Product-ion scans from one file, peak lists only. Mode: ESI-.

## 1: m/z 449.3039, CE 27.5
61.9883 (44)
147.8339 (16)
281.2483 (100)
332.9009 (14)
354.3749 (13)

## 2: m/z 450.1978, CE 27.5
61.9883 (100)
125.0245 (9)
126.0278 (5)
260.0645 (7)
270.0485 (7)
288.0593 (5)

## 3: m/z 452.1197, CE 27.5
59.0137 (5)
61.9883 (38)
168.0059 (5)
183.0816 (16)
198.0682 (4)
226.0636 (38)
227.0712 (91)
228.0749 (7)
269.0808 (4)
389.1238 (100)
390.1271 (12)

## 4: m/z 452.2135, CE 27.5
61.9883 (100)

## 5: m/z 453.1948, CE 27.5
99.9259 (6)
115.9208 (100)
116.9208 (5)
116.9287 (6)
172.9545 (5)

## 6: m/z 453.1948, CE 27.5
71.0139 (8)
99.9259 (25)
100.9336 (5)
115.9208 (100)
116.9286 (61)
117.9290 (4)
172.9547 (35)
453.1953 (5)

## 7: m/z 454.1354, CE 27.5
61.9883 (100)

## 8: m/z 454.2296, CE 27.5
61.9883 (100)

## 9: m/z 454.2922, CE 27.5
61.9883 (100)

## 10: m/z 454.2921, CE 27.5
61.9883 (100)

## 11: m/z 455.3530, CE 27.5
69.3837 (1)
455.3528 (100)

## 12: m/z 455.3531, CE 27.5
69.8453 (3)
72.9687 (1)
206.9576 (1)
455.3530 (100)

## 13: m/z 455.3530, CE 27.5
407.3314 (1)
455.3529 (100)

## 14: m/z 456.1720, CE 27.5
61.9883 (100)
235.0610 (5)

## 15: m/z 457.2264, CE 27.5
99.9258 (5)
100.9336 (4)
115.9208 (100)
116.9209 (5)
116.9286 (6)
172.9546 (5)
457.2261 (4)

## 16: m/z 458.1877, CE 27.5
61.9883 (100)
313.0716 (6)

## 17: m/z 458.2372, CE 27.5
60.0090 (69)
337.2173 (100)
338.2201 (12)
458.2373 (12)

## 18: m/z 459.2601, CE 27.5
59.0138 (100)
325.2018 (8)

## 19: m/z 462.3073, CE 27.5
61.9883 (100)
78.9591 (6)
96.9604 (6)
106.0564 (4)
114.9776 (4)
151.0767 (5)
167.0116 (5)
295.2641 (52)
420.3553 (8)

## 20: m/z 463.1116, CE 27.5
78.9590 (11)
149.0009 (33)
194.9886 (100)
265.2171 (20)
266.2204 (9)
463.1116 (61)

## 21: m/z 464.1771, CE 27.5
59.0138 (16)
61.9883 (100)

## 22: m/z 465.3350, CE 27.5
61.9882 (5)
108.0216 (8)
122.0377 (4)
123.0453 (100)
150.0322 (18)
175.0765 (14)
178.0636 (4)
203.0710 (6)
218.0946 (21)
423.2914 (4)
437.3072 (5)

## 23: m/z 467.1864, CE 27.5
300.0780 (2)
318.0883 (2)
333.1133 (2)
344.1040 (1)
346.0844 (3)
357.1128 (4)
361.1071 (1)
391.1336 (4)
409.1458 (5)
418.1204 (4)
419.1294 (2)
420.1363 (7)
433.1443 (7)
434.1526 (13)
435.1593 (9)
449.1736 (3)
452.1626 (36)
453.1660 (7)
467.1861 (100)

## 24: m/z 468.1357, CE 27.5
59.0138 (4)
61.9883 (100)

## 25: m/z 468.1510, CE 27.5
61.9883 (100)

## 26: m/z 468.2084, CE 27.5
61.9883 (100)

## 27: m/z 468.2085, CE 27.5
61.9883 (100)

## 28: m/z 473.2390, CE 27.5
59.0138 (100)
166.0508 (5)
269.0451 (4)
293.0452 (5)
323.0557 (5)
413.0878 (7)

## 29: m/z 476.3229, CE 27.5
61.9883 (100)
69.4202 (9)

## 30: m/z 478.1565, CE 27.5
61.9883 (100)

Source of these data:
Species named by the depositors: Arundina graminifolia
Instrument: Q Exactive
Dataset: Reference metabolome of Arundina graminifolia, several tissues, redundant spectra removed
